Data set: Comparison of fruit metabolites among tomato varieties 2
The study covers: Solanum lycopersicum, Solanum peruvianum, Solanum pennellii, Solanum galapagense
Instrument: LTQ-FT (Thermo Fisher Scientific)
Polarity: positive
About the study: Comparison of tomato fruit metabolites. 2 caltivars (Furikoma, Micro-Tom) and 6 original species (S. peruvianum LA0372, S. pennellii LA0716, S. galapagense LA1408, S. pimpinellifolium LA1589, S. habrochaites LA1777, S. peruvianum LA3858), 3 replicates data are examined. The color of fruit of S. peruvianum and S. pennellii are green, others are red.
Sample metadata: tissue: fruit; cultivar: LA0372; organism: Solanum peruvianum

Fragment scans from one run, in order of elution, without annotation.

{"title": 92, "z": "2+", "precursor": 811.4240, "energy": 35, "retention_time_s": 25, "peaks": {"736.938": 100,"680.180": 43,"680.940": 17,"1165.492": 16,"788.344": 14,"722.744": 11,"666.247": 9,"793.933": 9,"728.062": 7,"789.178": 6,"1164.547": 5,"737.876": 5,"1066.466": 5,"1222.521": 5,"1166.462": 4,"723.554": 4,"1223.654": 4,"1065.451": 3,"995.596": 3,"801.856": 2,"308.363": 2,"671.326": 2,"666.941": 2,"1221.471": 2}}

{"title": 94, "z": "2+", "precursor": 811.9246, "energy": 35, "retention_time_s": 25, "peaks": {"737.463": 100,"680.910": 46,"736.734": 40,"680.130": 25,"666.626": 16,"1166.523": 14,"788.826": 13,"793.985": 12,"1165.473": 11,"723.153": 11,"1222.529": 6,"789.555": 6,"1164.448": 5,"738.626": 5,"802.652": 5,"995.503": 5,"728.315": 4,"1067.581": 4,"1066.467": 4,"1167.380": 4,"1223.593": 4,"681.939": 4,"996.393": 3,"724.064": 3,"994.433": 2,"456.142": 2}}

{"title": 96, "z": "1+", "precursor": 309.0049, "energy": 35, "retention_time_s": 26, "peaks": {"281.030": 100,"245.067": 95,"266.926": 37,"202.990": 21,"246.152": 17,"280.069": 14,"210.202": 12,"202.001": 12,"209.145": 9,"265.934": 9,"244.079": 8,"176.084": 6,"174.959": 5,"282.062": 3,"181.147": 3,"239.050": 3,"217.038": 2}}

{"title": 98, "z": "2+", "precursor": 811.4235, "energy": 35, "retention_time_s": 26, "peaks": {"736.953": 100,"680.372": 46,"788.468": 17,"1165.527": 13,"723.000": 11,"666.173": 10,"1164.494": 9,"793.648": 6,"737.919": 5,"728.093": 5,"1222.599": 5,"1066.417": 5,"1166.561": 5,"667.006": 4,"722.363": 4,"1065.422": 3,"794.403": 3,"995.350": 3,"1221.605": 3,"802.520": 2,"681.330": 2}}

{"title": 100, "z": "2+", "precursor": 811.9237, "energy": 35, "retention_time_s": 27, "peaks": {"737.504": 100,"680.939": 46,"736.760": 45,"789.025": 27,"680.157": 23,"1166.424": 17,"666.573": 12,"723.436": 12,"1165.488": 10,"794.480": 7,"1223.582": 7,"722.799": 6,"1222.649": 6,"729.024": 6,"802.584": 5,"738.429": 5,"1066.544": 5,"1067.460": 5,"1164.473": 4,"1167.542": 4,"793.841": 4,"1065.625": 4,"728.191": 3,"995.405": 3,"1360.428": 3,"681.880": 2,"994.616": 2,"1221.516": 2,"667.568": 2,"456.126": 2,"996.533": 2}}

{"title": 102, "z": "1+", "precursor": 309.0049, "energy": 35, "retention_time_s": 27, "peaks": {"281.036": 100,"245.049": 91,"266.972": 34,"203.018": 21,"246.139": 18,"280.167": 15,"266.008": 13,"202.017": 11,"244.049": 10,"210.142": 10,"209.058": 9,"174.858": 5,"176.044": 4,"282.028": 3,"181.077": 3,"217.063": 2,"239.028": 2}}

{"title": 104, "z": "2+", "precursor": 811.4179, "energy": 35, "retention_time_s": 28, "peaks": {"736.788": 100,"680.273": 50,"737.459": 47,"1165.500": 23,"680.989": 16,"666.389": 15,"722.914": 15,"788.293": 15,"793.583": 11,"1222.617": 10,"789.035": 9,"1164.477": 8,"1066.499": 7,"1166.411": 7,"995.391": 5,"727.941": 5,"802.233": 4,"1065.579": 4,"1221.681": 3,"308.195": 3,"794.437": 3,"723.803": 3,"1223.713": 3,"1137.697": 2,"994.464": 2,"671.616": 2,"780.472": 2}}

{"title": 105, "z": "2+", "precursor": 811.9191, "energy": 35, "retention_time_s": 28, "peaks": {"737.532": 100,"736.862": 77,"680.904": 55,"788.860": 29,"680.208": 28,"723.266": 24,"1166.532": 20,"1165.596": 16,"666.967": 15,"794.108": 12,"666.181": 10,"1066.445": 9,"1223.592": 8,"1164.605": 8,"738.463": 7,"789.625": 6,"1067.550": 6,"802.544": 6,"1167.496": 6,"996.567": 6,"728.520": 5,"1222.557": 5,"795.022": 4,"1065.461": 4,"308.200": 3,"724.128": 3,"1360.655": 3,"995.706": 3,"1224.549": 3,"682.053": 3,"1221.549": 2,"994.356": 2}}

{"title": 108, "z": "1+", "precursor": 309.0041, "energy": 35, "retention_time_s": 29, "peaks": {"281.019": 100,"245.065": 91,"266.978": 31,"203.045": 23,"246.047": 15,"202.014": 11,"266.020": 11,"280.114": 10,"210.027": 9,"244.071": 8,"209.034": 7,"174.983": 6,"176.057": 5,"282.130": 2}}

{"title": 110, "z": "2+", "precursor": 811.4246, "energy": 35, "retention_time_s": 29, "peaks": {"736.915": 100,"680.193": 35,"788.489": 21,"680.924": 18,"1165.560": 14,"666.214": 11,"722.767": 10,"1222.578": 8,"793.738": 7,"1066.485": 6,"1164.517": 6,"1166.570": 5,"728.220": 5,"723.582": 4,"995.512": 4,"666.925": 3,"794.683": 3,"737.892": 3,"1221.596": 3,"1067.563": 3,"1065.486": 3,"802.089": 2}}

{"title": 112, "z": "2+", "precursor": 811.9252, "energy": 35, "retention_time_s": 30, "peaks": {"737.458": 100,"680.737": 48,"736.640": 42,"789.074": 27,"1166.501": 19,"794.412": 14,"723.534": 14,"666.652": 13,"681.517": 13,"679.985": 13,"1165.486": 9,"1164.533": 7,"802.622": 6,"1066.450": 6,"728.963": 6,"738.386": 6,"722.635": 5,"1067.452": 5,"1223.500": 5,"793.714": 5,"1222.496": 4,"996.490": 4,"728.238": 4,"995.545": 4,"665.794": 4,"1065.585": 3,"308.215": 3,"1221.596": 3,"1360.098": 2}}

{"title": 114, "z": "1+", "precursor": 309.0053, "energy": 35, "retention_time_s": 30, "peaks": {"281.120": 100,"245.040": 97,"266.975": 31,"203.010": 19,"246.085": 15,"265.968": 13,"280.086": 12,"244.077": 11,"201.930": 11,"209.016": 11,"210.115": 9,"176.017": 6,"175.042": 5,"181.181": 3,"282.013": 2}}

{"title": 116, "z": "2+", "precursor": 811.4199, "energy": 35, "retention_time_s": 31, "peaks": {"737.076": 100,"680.220": 42,"736.457": 23,"1165.484": 18,"722.925": 17,"788.276": 14,"793.561": 13,"666.231": 13,"681.004": 11,"788.921": 9,"1164.487": 8,"1222.536": 8,"1066.487": 6,"728.000": 5,"1166.560": 4,"1221.722": 4,"1065.471": 4,"666.964": 4,"308.186": 3,"802.109": 3,"995.427": 3,"1223.627": 2,"671.716": 2,"421.251": 2}}

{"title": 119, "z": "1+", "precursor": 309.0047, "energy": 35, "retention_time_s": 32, "peaks": {"281.015": 100,"245.028": 89,"267.006": 39,"203.078": 23,"280.234": 15,"202.009": 12,"246.024": 12,"243.999": 11,"265.909": 11,"210.149": 10,"209.070": 9,"175.991": 7,"175.006": 4,"181.195": 3,"217.089": 2}}

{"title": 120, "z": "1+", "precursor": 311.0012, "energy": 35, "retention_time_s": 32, "peaks": {"283.005": 100,"247.058": 60,"268.919": 36,"245.060": 35,"205.030": 14,"267.890": 13,"282.019": 11,"246.097": 10,"203.026": 8,"210.227": 7,"248.183": 7,"203.981": 7,"209.139": 6,"202.091": 3,"178.092": 3,"176.051": 3,"212.195": 3,"241.083": 3,"211.187": 3,"177.095": 3,"243.971": 2}}

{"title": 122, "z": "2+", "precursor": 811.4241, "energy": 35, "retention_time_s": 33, "peaks": {"736.816": 100,"680.493": 46,"737.498": 19,"1165.536": 17,"722.996": 15,"788.347": 14,"794.037": 11,"666.250": 10,"1222.629": 8,"788.986": 8,"1164.479": 7,"679.810": 6,"1066.483": 6,"793.329": 6,"1166.546": 6,"666.860": 5,"728.564": 4,"802.081": 4,"1221.686": 3,"1065.435": 3,"995.504": 3,"727.810": 3,"681.409": 3,"994.434": 2,"308.173": 2,"1223.637": 2}}

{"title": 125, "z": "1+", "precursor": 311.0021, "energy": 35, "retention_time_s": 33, "peaks": {"283.021": 100,"247.057": 61,"269.002": 36,"245.084": 29,"205.098": 15,"246.093": 10,"282.013": 9,"202.934": 9,"248.070": 9,"267.890": 7,"204.001": 6,"210.131": 6,"209.089": 5,"202.046": 4,"177.043": 3,"178.010": 3,"212.058": 3,"181.154": 2,"240.952": 2,"211.098": 2}}

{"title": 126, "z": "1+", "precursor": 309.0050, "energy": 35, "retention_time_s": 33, "peaks": {"281.021": 100,"245.070": 92,"267.055": 38,"203.085": 20,"266.041": 15,"246.076": 14,"244.117": 13,"202.036": 11,"280.035": 10,"210.157": 10,"209.103": 10,"176.030": 8,"175.091": 4,"282.140": 2,"238.894": 2}}

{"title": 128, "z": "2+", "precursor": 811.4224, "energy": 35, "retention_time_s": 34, "peaks": {"737.036": 100,"680.232": 41,"788.312": 14,"680.987": 13,"736.319": 13,"1165.565": 13,"722.847": 13,"666.255": 12,"793.873": 11,"1222.506": 8,"1164.619": 7,"1066.473": 6,"1166.524": 6,"789.055": 5,"1065.558": 5,"802.126": 4,"728.235": 4,"723.513": 4,"666.872": 2,"1221.489": 2,"995.416": 2}}

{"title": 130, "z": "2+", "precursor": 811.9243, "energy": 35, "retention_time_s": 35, "peaks": {"737.155": 100,"680.888": 39,"738.042": 18,"680.114": 16,"788.820": 14,"666.614": 13,"794.025": 10,"723.474": 10,"1166.462": 9,"1165.474": 9,"1223.539": 7,"1067.510": 6,"789.525": 6,"1167.513": 5,"1066.445": 5,"1164.464": 5,"802.741": 4,"722.701": 3,"728.386": 3,"1221.622": 3,"794.836": 3,"1222.486": 2}}

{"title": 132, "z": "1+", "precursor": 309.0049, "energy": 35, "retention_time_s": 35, "peaks": {"281.016": 100,"245.079": 86,"267.001": 33,"202.960": 18,"202.001": 13,"246.132": 12,"265.954": 11,"244.094": 10,"280.027": 9,"209.126": 9,"210.111": 7,"176.026": 6,"175.056": 5,"181.170": 3,"282.135": 3,"238.941": 3}}

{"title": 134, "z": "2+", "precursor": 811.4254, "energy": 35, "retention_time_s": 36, "peaks": {"737.018": 100,"680.223": 50,"788.543": 23,"736.381": 21,"1165.463": 18,"722.953": 16,"666.197": 14,"680.991": 12,"1222.545": 9,"1164.419": 9,"728.006": 8,"1066.489": 8,"737.930": 7,"793.337": 7,"1166.449": 7,"794.093": 5,"995.448": 5,"1221.608": 4,"1065.564": 4,"308.219": 3,"802.094": 3,"728.788": 3,"994.509": 3,"1223.643": 3,"456.215": 2,"667.252": 2,"723.943": 2,"1067.515": 2}}

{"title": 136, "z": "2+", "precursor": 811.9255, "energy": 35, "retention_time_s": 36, "peaks": {"737.552": 100,"736.880": 57,"681.021": 44,"680.181": 28,"788.988": 25,"1166.453": 16,"794.058": 14,"723.561": 14,"666.662": 13,"1165.495": 11,"1223.586": 9,"1164.491": 7,"1066.538": 6,"728.673": 6,"722.747": 5,"1222.655": 5,"738.537": 5,"1167.560": 5,"667.475": 4,"1067.496": 4,"1065.528": 3,"795.224": 3,"995.421": 3,"1221.642": 3,"996.531": 3,"802.476": 2,"308.253": 2}}

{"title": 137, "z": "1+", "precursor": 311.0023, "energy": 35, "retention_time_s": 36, "peaks": {"283.022": 100,"247.056": 66,"268.976": 35,"245.101": 29,"267.990": 16,"205.055": 14,"246.089": 11,"282.000": 11,"203.987": 10,"248.121": 8,"203.002": 6,"209.180": 6,"210.093": 6,"244.247": 4,"201.989": 4,"212.082": 3,"176.945": 3,"177.995": 3,"211.094": 2}}

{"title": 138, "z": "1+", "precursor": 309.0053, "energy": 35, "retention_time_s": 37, "peaks": {"281.041": 100,"245.077": 83,"267.013": 36,"203.089": 19,"246.150": 16,"265.961": 14,"280.217": 13,"202.010": 11,"210.154": 11,"244.018": 10,"209.094": 9,"175.943": 7,"174.966": 5,"282.067": 3,"181.128": 3,"239.037": 2}}

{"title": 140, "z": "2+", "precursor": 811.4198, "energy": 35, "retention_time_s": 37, "peaks": {"736.751": 100,"680.237": 50,"737.467": 37,"788.563": 23,"681.065": 19,"1165.561": 16,"666.242": 13,"722.940": 13,"793.726": 11,"1164.516": 11,"1166.596": 9,"1222.561": 8,"802.141": 7,"1066.424": 7,"1065.404": 6,"667.085": 5,"727.790": 4,"1221.639": 4,"1223.518": 3,"308.200": 3,"723.775": 2,"671.468": 2,"780.559": 2,"994.403": 2}}

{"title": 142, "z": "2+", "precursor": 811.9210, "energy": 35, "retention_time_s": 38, "peaks": {"737.453": 100,"680.734": 46,"736.669": 30,"788.970": 23,"1166.515": 14,"666.892": 14,"794.067": 13,"723.357": 12,"1165.479": 11,"679.946": 10,"666.172": 7,"681.483": 7,"1223.507": 6,"1067.482": 6,"728.690": 6,"1222.599": 6,"1066.400": 5,"1164.478": 5,"722.678": 4,"802.575": 4,"1167.549": 3,"738.429": 3,"724.042": 3,"1221.513": 3,"996.439": 3,"1224.531": 2,"308.333": 2,"1065.396": 2}}

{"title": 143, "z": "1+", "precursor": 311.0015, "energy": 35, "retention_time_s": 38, "peaks": {"282.909": 100,"247.048": 57,"268.974": 37,"245.058": 30,"246.158": 15,"267.956": 13,"204.999": 12,"281.916": 9,"210.158": 8,"248.109": 8,"203.109": 7,"204.104": 7,"209.161": 4,"202.009": 4,"244.174": 4,"211.100": 3,"212.135": 3,"178.054": 3,"181.117": 3,"177.074": 2}}

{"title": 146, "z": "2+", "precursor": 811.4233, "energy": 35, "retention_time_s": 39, "peaks": {"737.221": 100,"680.239": 39,"736.526": 36,"680.900": 18,"1165.519": 15,"723.076": 14,"788.350": 13,"666.213": 12,"793.648": 11,"1164.529": 8,"1222.531": 8,"1066.529": 7,"789.054": 6,"728.056": 6,"802.022": 5,"1065.583": 5,"1166.416": 5,"667.151": 4,"995.484": 3,"994.474": 3,"1067.531": 3,"1221.771": 3,"1359.605": 3,"308.207": 2,"1223.604": 2}}

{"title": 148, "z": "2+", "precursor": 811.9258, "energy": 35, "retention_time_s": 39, "peaks": {"737.443": 100,"680.919": 42,"788.941": 31,"736.601": 29,"680.177": 27,"1166.525": 15,"1165.522": 13,"666.504": 12,"723.447": 12,"794.212": 12,"802.657": 7,"1223.550": 5,"738.396": 5,"722.697": 5,"1067.366": 5,"728.591": 5,"1222.616": 4,"995.436": 4,"1167.558": 4,"1066.501": 4,"996.386": 4,"681.958": 3,"667.531": 3,"794.908": 3,"1164.417": 3,"1065.547": 3,"308.244": 3,"1138.633": 2}}

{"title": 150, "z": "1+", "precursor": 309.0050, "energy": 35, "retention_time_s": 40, "peaks": {"281.012": 100,"245.062": 86,"266.910": 36,"203.082": 22,"280.143": 14,"246.127": 13,"244.079": 12,"265.991": 12,"202.064": 10,"210.180": 10,"209.101": 8,"176.027": 7,"175.088": 5,"282.136": 3}}

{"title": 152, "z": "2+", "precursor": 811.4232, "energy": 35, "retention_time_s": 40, "peaks": {"736.915": 100,"680.255": 45,"788.518": 21,"722.932": 15,"1165.539": 14,"666.224": 11,"681.071": 9,"1164.533": 8,"793.736": 8,"1066.438": 7,"1222.522": 6,"1166.554": 5,"1065.408": 4,"737.995": 3,"1223.547": 3,"1221.687": 3,"728.566": 3,"995.515": 3,"666.934": 3,"802.585": 2,"727.763": 2,"789.413": 2}}

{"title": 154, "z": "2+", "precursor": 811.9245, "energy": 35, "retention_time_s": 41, "peaks": {"737.360": 100,"680.982": 51,"736.669": 33,"680.166": 25,"788.852": 22,"1166.516": 18,"737.995": 17,"723.225": 17,"666.923": 14,"1165.485": 12,"794.514": 10,"1223.563": 6,"793.763": 6,"728.520": 6,"1164.497": 6,"789.535": 6,"1222.593": 6,"666.000": 6,"1067.495": 5,"1066.502": 5,"802.649": 4,"1167.559": 4,"1065.476": 3,"996.492": 3,"724.047": 3,"308.252": 3,"995.508": 3,"682.466": 2,"1221.464": 2}}

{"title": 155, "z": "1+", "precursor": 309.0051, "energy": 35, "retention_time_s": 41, "peaks": {"281.027": 100,"245.090": 93,"267.014": 31,"203.028": 19,"265.915": 11,"246.086": 11,"201.996": 11,"210.084": 11,"280.004": 10,"244.083": 10,"209.042": 8,"175.950": 6,"175.034": 4,"181.108": 4,"282.136": 2,"217.068": 2,"223.184": 2}}

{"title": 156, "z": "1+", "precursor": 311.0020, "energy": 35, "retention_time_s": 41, "peaks": {"283.005": 100,"247.031": 54,"268.982": 38,"245.083": 31,"205.016": 15,"282.110": 12,"268.033": 11,"246.130": 11,"248.077": 11,"203.060": 8,"204.024": 7,"210.067": 6,"209.060": 4,"178.086": 4,"211.118": 3,"176.999": 3,"202.006": 2,"176.194": 2,"212.211": 2,"241.094": 2}}

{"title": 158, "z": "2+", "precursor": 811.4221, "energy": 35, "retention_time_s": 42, "peaks": {"736.945": 100,"680.227": 34,"788.420": 20,"1165.560": 13,"681.032": 12,"666.136": 11,"722.733": 9,"793.834": 9,"1164.536": 8,"1222.471": 7,"723.477": 6,"728.205": 6,"1066.403": 6,"1166.531": 5,"737.951": 4,"667.072": 3,"995.526": 3,"1221.449": 2,"308.241": 2,"1067.470": 2,"1223.533": 2,"802.089": 2,"1065.546": 2}}

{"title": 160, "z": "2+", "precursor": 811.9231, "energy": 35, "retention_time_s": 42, "peaks": {"737.384": 100,"680.923": 58,"736.768": 51,"680.163": 25,"788.822": 24,"738.021": 21,"1166.515": 20,"794.084": 17,"1165.495": 15,"667.030": 14,"723.350": 14,"789.468": 11,"1223.524": 9,"666.166": 9,"1066.455": 8,"1222.516": 7,"722.677": 7,"1067.464": 7,"1164.468": 7,"723.977": 5,"802.533": 5,"728.101": 5,"728.775": 4,"996.527": 4,"308.186": 3,"681.913": 3,"995.521": 3,"1167.502": 3,"1221.592": 3,"1068.420": 2,"1065.417": 2,"795.152": 2}}

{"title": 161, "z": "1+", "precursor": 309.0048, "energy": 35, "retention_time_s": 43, "peaks": {"281.038": 100,"245.077": 98,"266.930": 38,"202.967": 21,"246.172": 15,"201.997": 13,"244.055": 12,"265.935": 12,"280.019": 11,"209.092": 9,"210.111": 9,"176.091": 6,"175.067": 5,"181.158": 4}}

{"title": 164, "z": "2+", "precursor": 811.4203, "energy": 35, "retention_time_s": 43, "peaks": {"737.023": 100,"680.216": 45,"1165.514": 18,"788.458": 18,"681.017": 17,"666.253": 13,"736.347": 10,"793.689": 9,"722.809": 9,"1164.377": 8,"1066.429": 8,"1222.557": 7,"737.941": 7,"728.178": 6,"723.504": 5,"1065.482": 5,"1166.524": 5,"801.823": 3,"1223.569": 3,"802.489": 3,"666.931": 3,"995.487": 3,"1221.485": 3,"671.863": 2}}

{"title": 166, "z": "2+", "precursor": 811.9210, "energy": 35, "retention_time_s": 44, "peaks": {"737.488": 100,"680.956": 41,"736.607": 33,"788.960": 25,"680.162": 19,"794.107": 15,"1166.492": 14,"723.620": 12,"667.045": 11,"1165.498": 10,"666.179": 8,"728.110": 6,"802.579": 5,"1222.586": 5,"1066.543": 5,"1067.507": 5,"1223.538": 5,"1164.467": 4,"722.801": 3,"1167.604": 3,"996.432": 2,"308.314": 2,"1065.405": 2,"995.523": 2,"794.975": 2,"1221.599": 2}}
